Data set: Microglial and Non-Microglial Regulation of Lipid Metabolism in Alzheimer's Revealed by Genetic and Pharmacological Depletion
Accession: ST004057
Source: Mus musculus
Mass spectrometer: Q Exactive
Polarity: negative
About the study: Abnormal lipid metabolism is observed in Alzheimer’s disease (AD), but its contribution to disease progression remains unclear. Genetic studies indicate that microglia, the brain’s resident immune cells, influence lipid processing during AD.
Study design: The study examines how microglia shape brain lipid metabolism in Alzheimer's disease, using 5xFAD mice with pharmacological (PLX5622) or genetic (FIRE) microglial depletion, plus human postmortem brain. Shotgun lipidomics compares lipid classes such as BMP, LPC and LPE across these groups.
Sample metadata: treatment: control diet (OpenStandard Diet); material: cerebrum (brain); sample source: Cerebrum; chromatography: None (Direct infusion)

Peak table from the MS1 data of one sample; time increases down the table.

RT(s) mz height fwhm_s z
3 773.491 3.1e4 2 -
4 563.369 1.3e4 3 -
4 692.411 1.3e4 13 -
4 673.551 1.1e4 7 -
4 604.406 8.9e3 4 -
5 820.930 2.2e4 3 -
5 595.271 2.1e4 5 -
5 860.432 1.5e4 3 -
5 902.545 1.5e4 6 -
5 692.458 1.4e4 5 -
5 727.350 1.4e4 6 -
5 794.508 1.4e4 5 -
5 953.615 1.3e4 4 -
5 686.855 1.2e4 5 -
5 986.912 2.1e4 4 -
5 954.924 1.8e4 6 -
5 751.474 1.6e4 5 -
5 740.424 1.5e4 13 -
5 827.515 1.4e4 3 -
5 805.540 1.2e4 13 -
5 751.436 1.1e4 6 -
5 702.468 1.1e4 5 -
5 648.432 1.0e4 4 -
5 749.378 9.5e3 4 -
5 723.514 9.4e3 3 -
6 933.532 8.0e3 5 -
7 683.324 1.5e4 6 -
7 992.416 1.2e4 4 -
7 842.525 9.8e3 3 -
7 595.231 9.2e3 4 -
7 807.547 7.8e3 4 -
7 649.277 7.8e3 4 -
7 867.477 7.2e3 5 -
8 804.536 2.2e4 14 -
8 867.520 8.8e3 9 -
8 781.517 5.8e3 3 -
8 608.317 1.2e4 13 -
8 803.522 6.6e3 3 -
8 714.370 6.1e3 8 -
11 920.610 7.4e3 8 -
